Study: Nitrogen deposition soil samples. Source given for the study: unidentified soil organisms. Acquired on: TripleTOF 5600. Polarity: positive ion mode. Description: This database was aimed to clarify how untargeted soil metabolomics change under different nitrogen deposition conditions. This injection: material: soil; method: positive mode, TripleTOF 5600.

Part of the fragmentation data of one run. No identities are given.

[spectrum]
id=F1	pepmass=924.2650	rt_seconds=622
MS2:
(924.263,100)
(889.238,28)
(651.157,6)
(519.138,12)
(503.091,7)
(445.119,43)
(429.085,59)
(415.034,6)
(411.362,8)
(371.099,85)
(356.065,9)
(355.068,100)
(341.020,33)
(297.083,10)
(281.048,22)
(267.000,14)
(223.065,9)
(121.064,7)

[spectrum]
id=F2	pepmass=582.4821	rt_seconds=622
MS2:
(564.524,51)
(564.483,38)
(547.514,100)
(547.480,25)
(411.370,70)
(411.325,11)
(283.256,9)
(282.287,27)
(135.081,25)
(121.064,32)
(119.084,12)
(109.102,6)
(97.107,11)
(95.085,5)
(81.069,10)
(71.089,5)
(57.077,16)

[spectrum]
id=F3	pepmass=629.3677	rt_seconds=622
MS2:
(629.364,100)
(593.568,1)
(576.503,17)
(576.475,1)
(552.412,4)
(312.254,3)
(81.069,2)

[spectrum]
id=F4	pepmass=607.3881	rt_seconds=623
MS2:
(607.383,74)
(551.326,85)
(495.263,100)
(439.202,51)
(383.143,27)
(327.082,18)
(196.046,4)
(195.036,5)

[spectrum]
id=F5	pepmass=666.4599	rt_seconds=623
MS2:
(666.464,20)
(649.504,15)
(648.634,100)
(631.442,8)
(607.390,27)
(551.315,10)
(495.260,29)
(439.211,7)
(411.356,8)
(402.359,10)
(401.348,11)
(385.318,12)
(384.405,14)
(383.144,11)
(381.379,13)
(367.370,9)
(327.076,14)
(60.084,7)

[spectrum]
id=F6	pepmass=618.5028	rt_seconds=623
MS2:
(618.507,24)
(600.448,5)
(401.225,5)
(395.367,100)
(159.118,4)
(129.048,6)

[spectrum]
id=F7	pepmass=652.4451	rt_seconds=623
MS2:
(652.445,57)
(634.580,9)
(634.539,26)
(617.557,10)
(617.502,83)
(607.401,83)
(607.377,85)
(599.527,12)
(551.327,82)
(495.308,8)
(495.260,100)
(439.203,48)
(383.129,7)
(353.267,8)
(339.299,6)
(339.283,8)
(327.089,12)
(109.097,5)

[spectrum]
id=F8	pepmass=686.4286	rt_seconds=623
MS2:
(669.619,18)
(668.613,100)
(607.392,6)
(551.321,6)
(404.375,15)
(403.368,11)
(402.355,9)
(401.351,7)
(387.344,24)
(386.343,33)
(385.325,9)
(384.324,9)
(105.070,5)
(80.051,21)

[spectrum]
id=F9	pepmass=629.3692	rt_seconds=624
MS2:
(611.582,100)
(594.520,37)
(593.570,19)
(576.509,73)
(576.484,37)
(356.069,22)
(355.323,22)
(339.274,28)
(193.160,5)
(135.115,4)
(95.086,11)
(81.074,24)

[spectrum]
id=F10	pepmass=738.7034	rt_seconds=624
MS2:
(738.697,53)
(721.670,27)
(720.669,12)
(720.608,6)
(703.675,100)
(703.610,12)
(703.578,6)
(685.659,8)
(677.692,23)
(552.502,29)
(534.496,11)
(412.375,12)
(411.369,9)
(401.362,6)
(298.280,5)
(280.260,5)
(145.097,4)

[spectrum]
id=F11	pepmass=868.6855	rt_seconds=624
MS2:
(868.674,13)
(833.661,28)
(754.575,30)
(754.537,100)
(754.485,7)

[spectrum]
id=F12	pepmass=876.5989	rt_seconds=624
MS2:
(858.638,32)
(858.579,100)
(841.610,64)
(805.598,47)
(777.573,31)
(696.529,36)
(695.633,7)
(682.635,50)
(681.634,21)
(646.636,35)
(568.530,33)
(534.485,38)
(518.503,6)
(516.484,100)
(280.262,5)
(262.249,49)

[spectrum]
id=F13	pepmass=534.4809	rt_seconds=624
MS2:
(534.476,46)
(518.230,19)
(517.219,100)
(516.466,52)
(173.080,52)
(162.150,15)
(135.078,13)
(111.045,13)
(83.051,8)

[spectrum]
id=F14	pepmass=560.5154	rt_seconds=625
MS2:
(560.509,34)
(542.491,100)
(525.507,41)
(525.484,86)
(507.483,64)
(507.473,60)
(445.324,8)
(433.427,74)
(111.114,8)
(91.053,10)
(71.087,6)

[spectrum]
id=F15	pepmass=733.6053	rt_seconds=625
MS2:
(666.599,9)
(571.510,100)
(570.509,17)
(553.502,67)
(552.502,17)
(535.487,15)
(402.354,5)
(385.327,5)
(281.267,4)
(263.251,4)

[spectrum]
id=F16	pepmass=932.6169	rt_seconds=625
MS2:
(932.625,100)
(733.605,6)
(648.653,6)
(648.632,6)
(647.640,17)
(591.499,38)
(591.476,26)
(573.529,6)
(573.490,75)
(573.471,17)
(414.324,7)
(339.271,11)
(335.260,23)
(313.282,11)
(313.259,8)
(311.259,34)
(232.162,13)
(223.133,7)

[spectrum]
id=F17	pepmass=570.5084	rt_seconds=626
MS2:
(553.454,7)
(553.431,20)
(552.509,30)
(552.486,100)
(534.478,39)
(282.270,14)
(280.266,5)
(263.248,37)
(163.078,14)
(137.135,10)
(133.067,20)
(109.103,15)
(107.050,6)
(95.085,11)

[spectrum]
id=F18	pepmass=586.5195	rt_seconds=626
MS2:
(568.492,5)
(551.490,5)
(530.375,39)
(474.311,100)
(418.282,7)
(418.250,31)
(362.197,18)
(306.127,8)
(304.256,5)
(149.138,5)
(133.090,5)

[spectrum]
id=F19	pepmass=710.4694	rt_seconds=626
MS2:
(674.684,63)
(667.408,30)
(665.614,30)
(657.586,12)
(647.648,100)
(569.441,25)
(547.494,11)
(381.395,9)
(381.378,14)
(163.998,24)
(100.116,14)

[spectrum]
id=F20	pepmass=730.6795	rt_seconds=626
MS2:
(730.671,12)
(685.619,37)
(667.608,100)
(403.366,17)
(401.351,20)
(386.341,34)
(384.324,20)

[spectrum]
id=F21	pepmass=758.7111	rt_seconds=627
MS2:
(758.710,91)
(685.616,19)
(667.613,62)
(667.585,27)
(411.365,10)
(403.370,11)
(401.352,24)
(386.341,100)
(386.305,7)
(384.324,65)
(367.303,12)
(355.306,7)
(105.068,5)
(74.098,49)

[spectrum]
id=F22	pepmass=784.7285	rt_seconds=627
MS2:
(784.723,38)
(685.616,30)
(667.608,100)
(403.365,12)
(401.348,11)
(386.343,16)
(384.326,17)
(100.113,5)

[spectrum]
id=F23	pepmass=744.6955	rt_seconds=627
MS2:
(744.686,17)
(685.622,38)
(667.608,100)
(403.367,15)
(401.354,16)
(386.340,35)
(384.322,16)

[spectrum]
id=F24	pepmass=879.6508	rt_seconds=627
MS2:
(879.650,45)
(685.615,17)
(667.609,25)
(403.366,9)
(401.364,7)
(386.340,34)
(384.332,17)
(195.035,100)
(116.968,8)

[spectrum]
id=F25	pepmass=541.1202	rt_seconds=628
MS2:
(541.119,100)
(524.128,4)
(508.105,6)
(420.035,5)
(419.039,3)
(345.010,3)
(330.963,4)
(326.967,7)
(286.049,4)
(285.057,6)
(285.042,3)
(284.047,15)
(283.050,10)
(282.052,4)
(281.050,17)
(265.019,4)
(221.078,3)
(147.066,6)

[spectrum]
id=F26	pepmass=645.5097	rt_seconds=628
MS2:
(645.513,7)
(586.429,100)
(530.372,43)
(474.310,61)
(418.246,14)
(362.186,5)

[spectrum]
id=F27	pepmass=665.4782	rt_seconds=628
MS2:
(647.637,100)
(586.434,13)
(530.373,7)
(474.311,9)
(383.398,22)
(381.382,20)
(366.371,6)
(364.356,5)
(100.113,6)

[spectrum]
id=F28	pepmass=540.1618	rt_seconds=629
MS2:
(540.160,39)
(523.137,25)
(507.102,57)
(419.033,29)
(417.031,12)
(345.011,11)
(330.963,18)
(328.967,16)
(326.967,22)
(285.046,61)
(284.049,35)
(283.049,100)
(282.051,36)
(281.051,75)
(265.019,26)
(149.064,11)
(147.066,33)
(73.048,15)

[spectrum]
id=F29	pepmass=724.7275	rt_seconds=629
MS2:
(665.652,74)
(647.641,100)
(383.397,15)
(381.381,18)
(366.370,4)
(364.358,4)

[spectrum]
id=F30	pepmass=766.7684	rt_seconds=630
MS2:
(766.766,49)
(726.588,11)
(708.598,52)
(708.577,17)
(667.674,46)
(666.659,16)
(665.652,80)
(649.661,50)
(648.628,32)
(647.641,24)
(645.608,26)
(482.467,14)
(384.393,24)
(381.389,26)
(364.354,12)
(276.264,21)
(252.226,25)
(102.130,100)

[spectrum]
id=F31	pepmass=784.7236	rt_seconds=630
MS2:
(784.722,33)
(731.542,5)
(685.619,29)
(667.609,100)
(403.363,14)
(401.350,17)
(386.340,23)
(384.320,14)
(100.113,8)

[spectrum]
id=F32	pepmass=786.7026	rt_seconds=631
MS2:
(786.703,20)
(768.571,16)
(687.612,20)
(669.620,43)
(668.643,25)
(667.614,49)
(665.642,46)
(647.641,66)
(588.522,16)
(424.375,14)
(405.371,10)
(404.362,13)
(401.337,10)
(386.342,18)
(384.324,17)
(364.364,14)
(122.096,40)
(102.129,100)

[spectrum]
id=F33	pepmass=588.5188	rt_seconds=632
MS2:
(570.497,100)
(570.439,12)
(553.480,5)
(552.491,21)
(534.483,5)
(534.451,9)
(428.247,5)
(300.289,11)
(282.278,39)
(265.253,8)
(264.267,20)
(253.208,6)
(252.269,7)
(95.086,6)

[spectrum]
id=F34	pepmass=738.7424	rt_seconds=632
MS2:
(726.618,11)
(721.580,12)
(720.599,5)
(665.645,100)
(647.638,75)
(645.631,10)
(549.515,5)
(510.473,5)
(383.408,6)
(383.383,6)
(381.391,14)
(252.228,4)

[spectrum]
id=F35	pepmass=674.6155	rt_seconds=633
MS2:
(657.602,11)
(657.579,29)
(639.574,100)
(638.499,6)
(494.488,6)
(401.346,15)
(384.330,14)
(384.315,5)
(375.338,21)
(358.309,34)

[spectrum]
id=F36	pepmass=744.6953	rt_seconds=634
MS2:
(744.685,15)
(685.613,42)
(667.608,100)
(547.462,11)
(403.362,18)
(401.348,20)
(386.338,42)
(384.322,22)
(355.297,5)
(311.256,10)

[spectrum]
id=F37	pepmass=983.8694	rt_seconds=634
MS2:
(983.870,78)
(965.864,21)
(965.835,16)
(947.840,8)
(683.618,5)
(667.600,9)
(665.594,100)
(401.355,19)
(386.341,13)
(384.327,29)

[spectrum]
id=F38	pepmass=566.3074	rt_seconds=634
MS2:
(566.309,90)
(548.498,100)
(531.475,55)
(531.450,33)
(396.173,28)
(395.183,38)
(361.334,18)
(294.238,33)
(251.118,30)
(175.077,6)
(147.083,17)
(107.050,34)
(95.085,5)

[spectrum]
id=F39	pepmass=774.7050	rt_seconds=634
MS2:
(774.694,100)
(756.624,36)
(756.579,27)
(711.590,17)
(701.633,17)
(701.604,61)
(701.586,17)
(693.642,35)
(685.630,64)
(683.584,17)
(667.634,81)
(665.631,59)
(665.597,63)
(639.599,25)
(401.362,53)
(401.337,20)
(384.332,71)
(74.099,34)

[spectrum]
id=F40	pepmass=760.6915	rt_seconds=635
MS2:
(760.696,14)
(701.618,42)
(683.610,17)
(665.594,100)
(401.351,26)
(384.326,40)
(367.316,5)
(355.309,6)

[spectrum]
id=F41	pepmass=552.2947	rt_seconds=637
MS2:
(552.290,100)
(534.488,46)
(516.477,54)
(325.157,25)
(277.123,30)
(276.266,51)
(269.113,27)
(264.262,38)
(250.261,26)
(219.104,21)
(187.078,27)
(163.075,98)
(159.083,21)
(147.080,37)
(145.066,41)
(133.065,82)
(121.064,38)
(107.049,67)

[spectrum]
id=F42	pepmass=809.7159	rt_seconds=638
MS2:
(809.720,5)
(724.614,5)
(645.644,8)
(645.617,4)
(411.362,100)
(399.360,50)
(381.378,15)
(364.365,6)

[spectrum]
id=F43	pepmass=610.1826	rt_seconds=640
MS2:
(610.180,56)
(592.562,8)
(592.524,19)
(575.519,22)
(489.059,5)
(400.984,25)
(384.958,8)
(355.070,100)
(334.239,11)
(281.051,22)
(266.995,49)
(221.084,24)
(147.062,6)

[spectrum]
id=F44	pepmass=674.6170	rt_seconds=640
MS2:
(657.621,10)
(657.587,19)
(639.570,100)
(639.504,4)
(533.470,4)
(401.346,11)
(384.329,14)
(384.313,10)
(375.338,15)
(358.308,28)
(281.249,8)
(105.072,6)

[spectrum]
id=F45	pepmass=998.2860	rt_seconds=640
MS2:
(998.288,100)
(981.888,8)
(981.854,5)
(981.827,9)
(963.856,4)
(963.254,24)
(963.197,4)
(519.143,5)
(503.111,23)
(445.121,29)
(429.088,35)
(415.035,6)
(371.100,52)
(355.069,49)
(341.020,21)
(295.102,4)
(281.052,19)
(267.000,5)

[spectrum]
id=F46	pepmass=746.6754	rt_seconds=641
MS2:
(746.676,11)
(701.617,49)
(683.607,23)
(669.614,5)
(665.597,100)
(401.354,27)
(384.325,37)

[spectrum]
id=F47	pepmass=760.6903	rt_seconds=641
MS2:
(760.686,7)
(701.612,46)
(683.607,26)
(665.596,100)
(401.352,29)
(395.371,7)
(384.325,29)

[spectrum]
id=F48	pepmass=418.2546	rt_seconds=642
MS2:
(418.260,70)
(401.223,15)
(401.205,46)
(311.147,22)
(201.112,100)
(183.098,15)
(129.055,69)
(111.044,43)
(101.063,15)
(55.058,6)
(46.069,26)

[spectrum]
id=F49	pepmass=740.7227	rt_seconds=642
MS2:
(722.528,5)
(681.656,57)
(681.628,26)
(663.658,4)
(663.637,7)
(663.607,6)
(649.681,4)
(649.645,8)
(645.624,100)
(645.589,11)
(381.379,18)
(364.349,12)

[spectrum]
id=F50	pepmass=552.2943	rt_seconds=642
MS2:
(552.290,58)
(534.498,46)
(534.470,23)
(516.476,32)
(504.465,20)
(354.297,18)
(325.144,17)
(276.263,27)
(262.253,15)
(223.133,29)
(189.090,17)
(177.090,16)
(163.076,100)
(147.081,24)
(145.064,35)
(133.064,57)
(119.050,17)
(107.050,42)

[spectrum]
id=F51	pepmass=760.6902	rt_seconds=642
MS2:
(760.698,6)
(701.614,54)
(683.634,4)
(683.607,16)
(683.580,4)
(665.592,100)
(401.349,32)
(384.323,34)
(355.286,4)

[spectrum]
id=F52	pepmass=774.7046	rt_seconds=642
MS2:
(774.693,75)
(711.554,13)
(711.536,11)
(701.652,18)
(701.624,11)
(701.608,69)
(693.633,42)
(683.613,21)
(667.604,28)
(665.598,100)
(531.488,28)
(429.402,11)
(401.354,51)
(384.349,17)
(384.323,62)
(276.274,9)
(105.066,10)
(74.098,27)

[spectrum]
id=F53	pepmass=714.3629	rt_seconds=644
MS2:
(710.577,10)
(697.648,21)
(697.581,8)
(696.649,100)
(696.603,20)
(695.624,8)
(679.577,20)
(647.656,10)
(413.344,6)
(404.366,14)
(403.374,16)
(387.355,13)
(386.341,49)
(383.411,17)
(276.276,27)
(219.109,6)
(163.075,11)
(107.053,9)

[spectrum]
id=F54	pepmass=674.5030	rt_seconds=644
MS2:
(674.510,16)
(657.589,18)
(639.579,100)
(533.492,12)
(401.350,17)
(384.324,26)
(375.334,11)
(358.313,34)
(136.063,6)

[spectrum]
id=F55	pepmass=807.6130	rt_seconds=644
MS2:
(807.625,6)
(807.602,13)
(772.672,7)
(739.570,9)
(728.556,11)
(723.618,7)
(710.553,100)
(702.643,7)
(639.588,13)
(566.518,5)
(548.524,6)
(548.496,33)
(532.507,9)
(530.484,25)
(358.305,7)
(276.270,29)
(272.254,6)
(122.097,10)

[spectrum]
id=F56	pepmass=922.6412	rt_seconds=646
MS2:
(922.640,48)
(738.606,14)
(738.584,22)
(738.545,100)
(738.514,7)
(549.506,4)
(549.473,4)
(387.283,10)
(387.265,10)
(369.279,7)
(313.276,6)

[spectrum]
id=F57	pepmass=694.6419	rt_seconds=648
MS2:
(677.547,5)
(676.675,100)
(675.689,7)
(413.406,14)
(413.376,90)
(410.420,4)
(384.405,21)
(383.413,8)
(383.395,13)
(219.180,8)
(135.115,8)
(109.065,10)

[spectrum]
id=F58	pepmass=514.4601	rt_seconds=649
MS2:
(497.369,18)
(496.488,22)
(413.374,100)
(395.363,13)
(129.056,7)
(109.065,7)
(102.092,14)

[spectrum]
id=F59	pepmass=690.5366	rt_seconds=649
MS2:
(690.529,100)
(672.603,3)
(654.626,8)
(549.497,50)
(549.464,20)
(299.266,3)
(184.073,35)
(102.128,2)

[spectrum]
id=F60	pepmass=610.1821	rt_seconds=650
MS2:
(610.184,56)
(415.036,7)
(400.985,14)
(355.070,100)
(326.964,6)
(281.052,26)
(267.000,30)
(221.085,26)
(147.066,8)
(73.049,10)

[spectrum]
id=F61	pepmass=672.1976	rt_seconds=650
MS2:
(654.578,39)
(637.528,19)
(587.450,47)
(509.442,13)
(400.984,38)
(326.967,24)
(281.044,58)
(269.248,19)
(267.003,94)
(241.212,21)
(221.087,46)
(189.089,16)
(163.076,47)
(159.081,15)
(147.065,22)
(145.064,22)
(107.052,17)
(80.051,100)

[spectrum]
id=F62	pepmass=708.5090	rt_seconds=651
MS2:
(708.508,51)
(663.452,100)
(607.391,59)
(551.326,44)
(495.264,45)
(439.202,10)

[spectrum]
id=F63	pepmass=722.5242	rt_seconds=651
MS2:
(722.525,100)
(708.612,4)
(663.452,85)
(607.389,40)
(551.323,40)
(495.264,59)
(439.202,16)
(383.148,5)
(60.083,8)

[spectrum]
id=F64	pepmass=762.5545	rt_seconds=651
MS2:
(762.556,100)
(745.367,2)
(736.676,3)
(736.621,2)
(663.495,1)
(663.460,15)
(663.432,8)
(607.411,4)
(607.380,4)
(551.322,4)
(551.303,2)
(495.282,1)
(495.269,7)
(173.083,1)
(100.113,26)
(83.089,2)

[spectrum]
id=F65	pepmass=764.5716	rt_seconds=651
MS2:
(764.569,47)
(663.449,18)
(607.389,11)
(551.325,10)
(495.271,12)
(102.128,100)
(100.113,5)

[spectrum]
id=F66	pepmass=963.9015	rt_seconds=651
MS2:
(963.903,100)
(945.889,18)
(927.871,4)
(663.639,18)
(645.626,60)
(381.383,8)

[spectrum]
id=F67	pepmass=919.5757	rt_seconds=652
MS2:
(919.580,5)
(664.461,19)
(663.450,7)
(580.552,8)
(495.262,8)
(257.136,100)
(239.149,11)
(122.095,10)

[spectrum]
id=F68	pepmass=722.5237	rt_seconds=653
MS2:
(722.522,100)
(663.449,84)
(607.389,50)
(551.327,40)
(495.267,31)
(439.205,8)
(60.083,11)

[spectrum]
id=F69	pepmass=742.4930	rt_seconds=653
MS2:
(742.490,60)
(663.449,70)
(607.388,39)
(551.327,30)
(495.264,29)
(439.206,4)
(80.051,100)

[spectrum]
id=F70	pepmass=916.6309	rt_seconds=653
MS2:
(742.557,12)
(665.474,21)
(665.448,8)
(664.460,8)
(663.455,36)
(607.391,29)
(551.326,82)
(495.310,5)
(495.265,100)
(439.209,27)
(383.142,18)
(252.181,9)
(235.155,6)
(80.051,20)

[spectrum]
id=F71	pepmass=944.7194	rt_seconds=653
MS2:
(944.717,5)
(663.452,100)
(607.392,35)
(551.330,32)
(495.272,11)

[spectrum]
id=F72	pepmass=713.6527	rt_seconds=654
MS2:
(713.662,13)
(695.640,86)
(663.444,5)
(607.387,12)
(551.326,49)
(495.265,100)
(439.204,65)
(431.402,12)
(414.370,44)
(401.364,5)
(401.349,8)
(384.326,20)
(383.138,34)
(327.078,13)

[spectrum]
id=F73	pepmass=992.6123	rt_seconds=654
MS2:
(680.479,14)
(663.451,100)
(607.388,20)
(551.327,8)
(330.168,12)

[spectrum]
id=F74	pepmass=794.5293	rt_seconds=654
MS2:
(794.534,22)
(736.604,10)
(735.660,45)
(735.620,100)
(663.453,18)
(607.399,7)
(551.334,8)
(495.245,10)
(283.255,6)
(132.100,10)
(130.161,5)
(130.065,5)
